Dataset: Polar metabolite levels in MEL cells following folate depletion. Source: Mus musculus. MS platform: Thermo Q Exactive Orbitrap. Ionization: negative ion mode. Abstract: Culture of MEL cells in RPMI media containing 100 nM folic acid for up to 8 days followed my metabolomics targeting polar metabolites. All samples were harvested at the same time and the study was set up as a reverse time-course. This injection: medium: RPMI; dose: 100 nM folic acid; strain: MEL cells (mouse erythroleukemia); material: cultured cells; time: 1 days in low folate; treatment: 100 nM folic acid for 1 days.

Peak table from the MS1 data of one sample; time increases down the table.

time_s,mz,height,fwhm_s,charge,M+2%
712,94.984,4.4e4,19,-,-
712,170.978,3.7e4,14,-,-
712,248.974,3.0e4,26,-,-
714,633.131,5.1e5,14,1,-
714,452.084,5.0e5,14,1,-
714,244.953,4.5e5,14,-,-
714,306.571,3.7e5,16,-,-
714,236.024,3.7e5,12,-,-
714,322.931,1.5e5,14,-,-
714,359.004,1.3e5,16,-,-
714,655.113,1.2e5,14,-,-
714,649.097,1.1e5,16,-,-
714,226.943,8.7e4,16,-,-
714,278.003,5.4e4,35,-,-
714,203.057,5.1e4,26,-,-
714,667.069,5.1e4,14,-,-
714,148.965,4.6e4,9,-,-
714,276.933,3.7e4,26,-,-
714,355.981,3.7e4,23,-,-
714,671.080,3.3e4,9,-,-
714,315.010,3.2e4,23,-,-
714,235.027,3.2e4,26,-,-
716,306.068,3.4e5,14,1,-
716,225.538,2.6e5,14,-,-
716,275.089,1.7e5,14,-,-
716,120.973,8.2e4,56,-,-
716,367.067,7.1e4,14,-,-
716,639.139,6.4e4,14,-,-
716,203.044,4.1e4,9,-,-
716,334.959,4.0e4,9,-,-
716,197.959,3.9e4,35,-,-
716,610.118,3.7e4,12,-,-
716,304.062,3.7e4,12,-,-
716,226.182,3.7e4,12,-,-
719,78.959,5.0e5,7,-,-
719,390.983,3.6e5,33,-,-
719,152.535,5.2e4,21,-,-
719,262.954,5.2e4,14,-,-
719,187.098,4.9e4,12,-,-
721,293.535,2.7e5,16,2,-
721,281.016,2.0e5,16,-,-
721,349.043,1.4e5,21,-,-
721,258.976,9.3e4,14,-,-
721,389.987,8.6e4,33,-,-
721,290.947,7.8e4,12,-,-
721,558.041,6.1e4,12,-,-
721,365.932,6.0e4,9,-,-
721,673.159,5.7e4,21,-,-
721,263.005,4.4e4,12,-,-
721,468.961,4.2e4,16,-,-
721,569.033,4.2e4,9,-,-
721,160.026,3.8e4,9,-,-
723,270.940,3.8e5,14,1,-
723,261.073,3.7e5,16,-,-
723,209.977,2.8e5,14,-,-
723,287.954,2.6e5,14,-,-
723,366.929,2.2e5,12,-,-
723,501.936,2.2e5,8,-,-
723,338.006,1.5e5,40,-,-
723,417.023,1.4e5,16,-,-
723,289.950,1.2e5,14,-,-
723,518.958,1.0e5,15,1,-
723,314.947,1.0e5,9,-,-
723,348.918,1.0e5,12,-,-
723,144.946,9.5e4,12,-,-
723,269.944,9.2e4,14,-,-
723,439.089,5.2e4,19,-,-
723,560.941,5.1e4,9,-,-
723,534.937,4.6e4,12,-,-
723,472.979,4.1e4,12,-,-
723,110.970,3.9e4,9,-,-
723,137.005,3.9e4,14,-,-
723,206.003,3.7e4,16,-,-
723,513.425,3.1e4,9,-,-
726,247.058,5.1e5,14,1,-
726,493.947,3.5e5,14,2,-
726,252.961,3.1e5,14,-,-
726,259.951,2.4e5,16,-,-
726,200.994,2.2e5,14,-,-
726,240.978,2.1e5,12,-,-
726,111.020,1.6e5,21,-,-
726,229.047,1.4e5,14,-,-
726,542.929,1.4e5,12,1,-
726,232.010,1.4e5,28,-,-
726,542.891,1.2e5,16,-,-
726,89.992,1.1e5,14,-,-
726,158.926,1.0e5,19,-,-
726,512.926,1.0e5,9,-,-
726,132.995,9.5e4,12,-,-
726,135.946,9.1e4,194,-,-
726,116.983,8.6e4,74,-,-
726,392.905,8.6e4,16,-,-
726,267.439,7.5e4,14,-,-
726,440.943,7.4e4,14,-,-
726,526.912,6.9e4,19,-,-
726,138.988,6.4e4,35,-,-
726,211.972,6.1e4,14,-,-
726,125.036,5.8e4,81,-,-
726,502.437,5.6e4,8,-,-
726,522.942,5.0e4,16,-,-
726,176.936,5.0e4,16,-,-
726,269.249,4.4e4,16,-,-
726,377.014,4.0e4,23,-,-
726,602.911,3.8e4,9,-,-
726,150.939,3.7e4,30,-,-
726,586.937,3.6e4,9,-,-
726,120.743,3.5e4,9,-,-
726,273.007,3.3e4,12,-,-
726,134.962,3.3e4,12,-,-
728,415.957,4.3e5,16,-,-
728,264.943,1.7e5,12,-,-
728,359.990,1.5e5,14,-,-
728,535.885,1.0e5,14,-,-
728,429.950,9.2e4,9,-,-
728,252.915,7.5e4,9,-,-
728,372.986,7.1e4,12,-,-
728,580.261,7.0e4,134,-,-
728,500.963,5.9e4,7,-,-
728,860.911,5.3e4,9,-,-
728,200.987,4.4e4,12,-,-
730,302.967,2.2e5,12,-,-
730,174.938,2.0e5,14,-,-
730,105.936,1.7e5,235,-,-
730,414.973,1.6e5,21,-,-
730,421.961,1.5e5,12,-,-
730,282.954,1.3e5,14,-,-
730,304.983,1.2e5,14,-,-
730,398.957,1.2e5,16,-,-
730,194.937,8.8e4,12,-,-
730,335.991,7.1e4,12,-,-
730,160.950,6.1e4,261,-,-
730,362.052,5.6e4,14,-,-
730,844.938,5.6e4,12,-,-
730,376.946,5.3e4,14,-,-
730,580.931,4.4e4,9,-,-
730,437.926,4.3e4,9,-,-
730,231.521,3.8e4,12,-,-
730,94.965,3.7e4,35,-,-
730,136.965,3.5e4,9,-,-
733,191.010,3.5e5,14,-,-
733,376.936,2.6e5,14,-,-
733,96.978,2.2e5,19,-,-
733,138.971,2.2e5,19,-,-
733,169.493,1.9e5,14,-,-
733,272.042,1.8e5,14,-,-
733,678.991,1.8e5,14,-,-
733,211.002,1.1e5,19,-,-
733,306.998,1.0e5,12,-,-
733,380.959,8.2e4,14,-,-
733,138.981,7.7e4,16,-,-
733,320.978,6.2e4,12,-,-
733,464.049,5.5e4,14,-,-
733,84.749,4.0e4,14,-,-
735,196.924,4.6e5,12,-,-
735,118.942,3.9e5,14,-,-
735,98.956,3.9e5,14,-,-
735,375.039,3.4e5,21,1,-
735,458.939,1.8e5,14,-,-
735,196.932,1.0e5,9,-,-
735,144.981,9.2e4,12,-,-
735,176.917,8.0e4,9,-,-
735,241.012,8.0e4,19,-,-
735,154.999,7.8e4,51,-,-
735,74.994,4.6e4,28,-,-
735,553.000,3.0e4,12,-,-
735,114.996,2.6e4,14,-,-
737,212.990,4.6e5,14,-,-
737,391.034,2.8e5,14,-,-
737,191.108,1.8e5,19,-,-
737,152.918,1.6e5,16,-,-
737,228.967,1.5e5,14,-,-
737,231.000,1.5e5,19,-,-
737,216.910,1.4e5,9,-,-
737,191.034,1.4e5,35,-,-
737,409.045,1.0e5,14,-,-
737,374.043,9.7e4,19,-,-
737,310.970,7.8e4,12,-,-
737,463.005,7.7e4,12,-,-
737,390.038,7.2e4,9,-,-
737,191.040,6.8e4,12,-,-
737,363.036,5.2e4,12,-,-
737,234.984,5.0e4,33,-,-
740,246.978,2.4e5,14,-,-
740,213.002,2.3e5,16,-,-
740,98.967,1.9e5,174,-,-
740,504.948,1.1e5,19,-,-
740,216.020,9.5e4,14,-,-
740,264.953,8.8e4,42,-,-
740,579.947,8.6e4,12,-,-
740,95.007,8.0e4,14,-,-
740,250.987,6.9e4,19,-,-
740,214.987,6.9e4,14,-,-
740,114.020,6.5e4,95,-,-
740,146.025,4.8e4,30,-,-
740,232.989,4.3e4,9,-,-
740,102.028,2.9e4,12,-,-
740,405.030,2.7e4,9,-,-
741,519.925,1.1e5,13,-,-
742,217.017,3.2e5,19,-,-
742,537.936,1.9e5,14,-,-
742,252.469,1.4e5,19,-,-
742,503.962,1.4e5,13,-,-
742,260.475,9.5e4,16,-,-
742,191.037,8.9e4,16,-,-
742,191.001,6.8e4,9,-,-
742,505.948,6.8e4,14,-,-
742,130.999,5.2e4,21,-,-
742,264.976,4.6e4,12,-,-
742,521.959,4.5e4,14,-,-
742,299.029,4.3e4,12,-,-
742,228.976,3.9e4,9,-,-
742,266.947,3.3e4,9,-,-
742,268.960,3.1e4,12,-,-
742,201.114,2.6e4,19,-,-
744,183.997,4.4e5,14,-,-
744,503.946,4.3e5,14,-,-
744,191.012,4.1e5,21,-,-
744,371.976,3.2e5,26,-,-
744,190.949,1.3e5,14,-,-
744,205.036,1.1e5,19,-,-
744,230.530,8.7e4,9,-,-
744,259.459,8.3e4,14,-,-
744,182.059,3.6e4,9,-,-
744,512.434,2.8e4,8,-,-
744,500.950,2.5e4,7,-,-
744,288.353,2.5e4,14,-,-
747,365.038,1.9e5,19,-,-
747,125.900,1.5e5,28,-,-
747,462.069,6.0e4,14,-,-
747,541.907,4.8e4,16,-,-
747,99.020,4.3e4,47,-,-
747,244.060,4.2e4,23,-,-
747,449.953,4.1e4,19,-,-
747,72.970,4.1e4,103,-,-
747,226.182,3.7e4,19,-,-
747,147.067,3.7e4,35,-,-
747,159.067,3.4e4,164,-,-
747,128.072,2.7e4,12,-,-
749,191.030,3.3e5,21,-,-
749,301.532,2.9e5,14,-,-
749,390.983,1.5e5,23,-,-
749,191.110,1.0e5,7,-,-
749,322.046,8.4e4,21,-,-
749,626.056,5.5e4,14,-,-
749,93.035,4.8e4,215,-,-
749,216.831,3.3e4,16,-,-
749,297.048,3.0e4,9,-,-
749,233.031,2.8e4,9,-,-
750,500.973,6.2e4,22,-,-
751,191.013,2.5e5,16,-,-
751,450.950,1.3e5,23,-,-
751,137.036,6.9e4,395,-,-
751,199.002,5.1e4,23,-,-
751,269.249,4.6e4,106,-,-
751,148.034,3.7e4,138,-,-
751,94.984,3.2e4,9,-,-
751,133.087,2.7e4,26,-,-
751,309.173,2.6e4,26,-,-
754,210.973,7.0e4,37,-,-
754,191.092,6.9e4,16,-,-
754,168.082,5.8e4,465,-,-
754,338.041,4.7e4,9,-,-
754,185.083,4.5e4,134,-,-
754,418.008,2.7e4,9,-,-
754,118.051,2.5e4,19,-,-
756,94.993,2.0e5,26,-,-
756,399.012,1.9e5,14,1,-
756,319.032,1.0e5,21,-,-
756,175.062,3.4e4,98,-,-
758,367.053,2.8e5,61,1,-
758,132.868,7.9e4,28,-,-
758,131.083,5.4e4,19,-,-
758,174.948,5.3e4,21,-,-
758,197.959,4.2e4,309,-,-
758,203.835,3.2e4,30,-,-
758,402.274,3.0e4,16,-,-
758,383.048,2.8e4,16,-,-
758,187.062,2.7e4,19,-,-
758,278.003,2.6e4,19,-,-
761,171.067,8.7e4,288,-,-
761,142.999,4.8e4,28,-,-
761,410.916,4.5e4,26,-,-
761,223.799,3.8e4,26,-,-
761,235.122,3.5e4,19,-,-
761,72.993,3.3e4,49,-,-
761,190.999,3.1e4,12,-,-
761,213.187,2.7e4,21,-,-
763,247.010,3.8e5,14,1,-
763,125.900,1.5e5,16,-,-
763,351.058,9.9e4,30,-,-
763,429.022,9.6e4,16,-,-
763,422.089,7.6e4,14,-,-
763,214.833,5.7e4,103,-,-
763,233.155,3.1e4,21,-,-
763,159.103,2.5e4,14,-,-
763,136.863,2.5e4,14,-,-
765,107.934,8.2e4,117,-,-
765,175.017,5.2e4,9,-,-
765,134.866,4.7e4,26,-,-
765,146.025,3.4e4,379,-,-
765,158.945,2.5e4,28,-,-
765,205.833,2.5e4,26,-,-
768,177.029,8.5e4,89,-,-
768,189.005,8.0e4,16,-,-
768,112.041,5.5e4,399,-,-
768,175.033,4.1e4,9,-,-
768,275.987,3.6e4,16,-,-
768,173.002,3.4e4,12,-,-
768,281.151,3.4e4,12,-,-
768,116.935,3.3e4,79,-,-
768,257.925,3.0e4,21,-,-
768,252.055,2.8e4,9,-,-
768,176.936,2.8e4,9,-,-
770,349.043,5.0e5,14,1,-
770,85.030,4.6e5,19,-,-
770,388.946,4.5e5,37,1,-
770,96.978,1.9e5,23,-,-
770,276.984,1.6e5,16,-,-
770,83.014,1.2e5,25,-,-
770,258.922,9.7e4,302,-,-
770,154.966,8.2e4,19,-,-
770,73.030,7.1e4,23,-,-
770,166.015,3.4e4,153,-,-
770,262.908,3.2e4,23,-,-
770,320.897,3.0e4,16,-,-
770,238.890,2.9e4,16,-,-
770,342.096,2.6e4,12,-,-
772,354.962,9.8e4,14,-,-
772,326.189,3.8e4,202,-,-
772,244.906,3.0e4,9,-,-
772,194.869,2.9e4,22,-,-
775,197.987,1.7e5,22,-,-
775,338.050,1.4e5,18,-,-
775,125.900,1.3e5,12,-,-
775,546.953,7.5e4,19,-,-
775,253.003,6.1e4,34,-,-
775,410.928,3.3e4,36,-,-
775,346.057,3.3e4,37,-,-
775,219.052,3.0e4,31,-,-
777,524.985,3.7e5,13,1,-
777,261.989,5.0e4,11,-,-
777,272.973,4.3e4,18,-,-
777,229.013,4.1e4,56,-,-
777,157.051,3.8e4,165,-,-
777,137.941,3.3e4,115,-,-
777,116.940,3.1e4,21,-,-
777,152.535,2.8e4,26,-,-
777,337.042,2.7e4,17,-,-
779,356.977,7.4e4,51,-,-
779,265.149,7.1e4,264,-,-
779,385.064,5.3e4,52,-,-
779,131.072,3.9e4,218,-,-
779,155.072,3.4e4,70,-,-
779,159.103,2.5e4,150,-,-
782,78.959,2.4e5,5,-,-
782,581.915,2.0e5,15,-,-
782,125.900,1.4e5,19,-,-
782,191.011,1.0e5,13,-,-
782,272.472,8.6e4,20,-,-
782,532.970,8.3e4,12,2,-
782,551.946,7.0e4,10,-,-
782,170.998,6.2e4,156,-,-
782,191.032,5.3e4,14,-,-
782,260.489,4.4e4,13,-,-
782,94.978,3.4e4,35,-,-
782,118.999,3.4e4,31,-,-
782,565.952,3.2e4,14,-,-
782,286.950,3.0e4,10,-,-
782,463.988,2.8e4,18,-,-
782,389.987,2.6e4,39,-,-
782,213.150,2.5e4,246,-,-
783,559.933,5.3e5,17,1,3
783,220.505,1.7e5,15,-,-
783,116.960,1.6e5,121,-,-
783,96.978,1.6e5,14,-,-
783,279.462,1.2e5,12,-,-
783,278.999,9.9e4,51,-,-
783,562.936,5.1e4,13,-,-
783,187.098,4.2e4,189,-,-
783,574.908,3.9e4,15,-,-
783,158.926,3.8e4,14,-,-
783,501.218,3.4e4,22,-,-
783,127.040,3.3e4,54,-,-
783,249.026,2.7e4,13,-,-
783,164.985,2.7e4,158,-,-
783,138.971,2.6e4,20,-,-
783,374.969,2.5e4,30,-,-
785,362.052,2.9e5,17,1,-
785,540.958,8.7e4,12,-,-
785,565.937,7.1e4,19,1,-
785,370.022,5.6e4,19,-,-
785,603.897,4.7e4,17,-,-
785,336.900,4.0e4,181,-,-
785,211.098,3.5e4,204,-,-
785,150.939,3.4e4,123,-,-
785,570.924,3.3e4,12,-,-
785,127.077,2.8e4,177,-,-
785,573.929,2.6e4,8,-,-
785,259.047,2.5e4,19,-,-
786,579.030,5.5e5,14,1,5
